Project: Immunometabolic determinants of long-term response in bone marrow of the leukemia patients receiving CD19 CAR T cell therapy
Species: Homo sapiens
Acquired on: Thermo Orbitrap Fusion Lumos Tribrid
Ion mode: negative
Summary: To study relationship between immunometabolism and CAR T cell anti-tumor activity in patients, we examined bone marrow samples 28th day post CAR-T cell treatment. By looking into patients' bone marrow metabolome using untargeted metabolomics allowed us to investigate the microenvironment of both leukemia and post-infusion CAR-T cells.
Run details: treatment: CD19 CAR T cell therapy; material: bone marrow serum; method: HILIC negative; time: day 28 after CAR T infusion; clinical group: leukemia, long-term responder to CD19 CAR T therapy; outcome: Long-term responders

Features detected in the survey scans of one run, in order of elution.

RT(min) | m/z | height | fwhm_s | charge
6.72 | 257.819 | 7.3e4 | 6 | -
6.72 | 255.822 | 6.9e4 | 6 | -
6.73 | 146.983 | 8.0e4 | 13 | -
6.74 | 357.109 | 9.4e5 | 4 | 1
6.74 | 156.053 | 3.1e5 | 11 | -
6.74 | 155.002 | 2.5e5 | 26 | -
6.74 | 189.041 | 1.6e5 | 4 | -
6.74 | 94.981 | 1.4e5 | 27 | -
6.74 | 112.989 | 1.3e5 | 28 | -
6.74 | 313.120 | 1.1e5 | 4 | -
6.74 | 393.086 | 6.6e4 | 4 | -
6.75 | 199.058 | 3.9e5 | 11 | 1
6.75 | 415.068 | 2.2e5 | 3 | 1
6.75 | 218.093 | 1.5e5 | 13 | -
6.75 | 182.032 | 1.1e5 | 11 | -
6.75 | 328.152 | 8.0e4 | 6 | -
6.75 | 439.113 | 6.8e4 | 3 | -
6.75 | 130.051 | 2.5e5 | 3 | -
6.75 | 186.077 | 1.0e5 | 3 | -
6.76 | 218.103 | 7.3e4 | 3 | -
6.77 | 212.090 | 5.7e5 | 5 | 1
6.77 | 72.993 | 9.6e4 | 35 | -
6.77 | 188.046 | 7.3e4 | 6 | -
6.77 | 330.029 | 7.0e4 | 2 | -
6.78 | 288.996 | 5.6e5 | 22 | 1
6.78 | 208.935 | 5.6e5 | 7 | -
6.78 | 131.091 | 4.3e5 | 6 | 1
6.78 | 210.932 | 2.5e5 | 7 | -
6.78 | 116.972 | 2.3e5 | 13 | -
6.78 | 290.969 | 1.3e5 | 6 | -
6.78 | 286.912 | 1.2e5 | 6 | -
6.78 | 341.966 | 1.2e5 | 8 | 1
6.78 | 100.934 | 1.0e5 | 6 | -
6.78 | 288.076 | 1.0e5 | 5 | -
6.78 | 235.954 | 8.8e4 | 6 | -
6.78 | 250.982 | 8.3e4 | 7 | -
6.79 | 194.906 | 7.1e5 | 6 | -
6.79 | 146.966 | 4.9e5 | 6 | -
6.79 | 119.947 | 2.7e5 | 7 | -
6.79 | 232.925 | 1.5e5 | 7 | -
6.79 | 118.969 | 8.0e4 | 13 | -
6.79 | 294.093 | 6.6e4 | 5 | -
6.80 | 217.003 | 4.9e5 | 11 | 1
6.80 | 117.929 | 4.4e5 | 8 | 1
6.80 | 114.934 | 1.8e5 | 7 | -
6.80 | 236.953 | 1.3e5 | 6 | -
6.80 | 172.831 | 1.3e5 | 6 | -
6.80 | 272.883 | 1.2e5 | 5 | -
6.80 | 195.906 | 1.1e5 | 6 | -
6.80 | 121.944 | 9.3e4 | 7 | -
6.80 | 192.959 | 7.1e4 | 10 | -
6.81 | 170.833 | 2.2e5 | 6 | -
6.81 | 116.010 | 1.6e5 | 12 | -
6.81 | 168.836 | 1.5e5 | 6 | -
6.81 | 196.902 | 7.6e4 | 6 | -
6.81 | 141.022 | 6.6e4 | 15 | -
6.82 | 477.138 | 9.3e5 | 3 | 1
6.82 | 96.976 | 1.7e5 | 8 | -
6.82 | 98.972 | 1.6e5 | 9 | -
6.82 | 301.106 | 1.1e5 | 2 | -
6.82 | 174.934 | 9.2e4 | 10 | -
6.82 | 535.097 | 8.3e4 | 3 | -
6.82 | 224.056 | 8.3e4 | 10 | -
6.82 | 217.048 | 7.5e4 | 4 | -
6.83 | 172.958 | 5.0e5 | 7 | -
6.83 | 493.112 | 3.9e5 | 2 | 1
6.83 | 196.994 | 2.3e5 | 4 | -
6.83 | 154.947 | 1.3e5 | 7 | -
6.83 | 202.939 | 1.2e5 | 3 | -
6.83 | 269.088 | 1.0e5 | 2 | -
6.83 | 108.902 | 9.0e4 | 2 | -
6.83 | 201.013 | 8.0e4 | 2 | -
6.84 | 87.020 | 6.3e5 | 4 | -
6.84 | 119.017 | 6.0e5 | 22 | -
6.84 | 221.031 | 4.9e5 | 2 | -
6.84 | 179.038 | 2.8e5 | 22 | -
6.84 | 132.946 | 2.6e5 | 3 | -
6.84 | 181.072 | 2.0e5 | 3 | -
6.84 | 228.064 | 1.4e5 | 4 | -
6.84 | 328.901 | 1.2e5 | 11 | -
6.87 | 178.297 | 1.1e5 | 3 | -
6.88 | 454.919 | 2.2e5 | 4 | -
6.88 | 436.907 | 1.1e5 | 5 | -
6.88 | 134.944 | 8.8e4 | 14 | -
6.89 | 142.975 | 8.7e5 | 5 | 1
6.89 | 187.001 | 6.0e5 | 6 | 1
6.89 | 646.877 | 5.3e5 | 4 | 1
6.89 | 132.946 | 2.1e5 | 2 | -
6.89 | 356.941 | 1.9e5 | 4 | -
6.89 | 338.929 | 1.7e5 | 5 | -
6.89 | 394.252 | 1.0e5 | 5 | -
6.89 | 171.007 | 9.7e4 | 5 | -
6.89 | 744.855 | 8.9e4 | 4 | -
6.89 | 552.897 | 8.4e4 | 4 | -
6.90 | 156.720 | 7.6e4 | 4 | -
6.90 | 240.952 | 6.6e4 | 4 | -
6.92 | 434.948 | 1.7e5 | 11 | 1
6.92 | 238.994 | 1.4e5 | 18 | -
6.93 | 210.963 | 2.6e5 | 8 | -
6.93 | 336.971 | 2.5e5 | 13 | 1
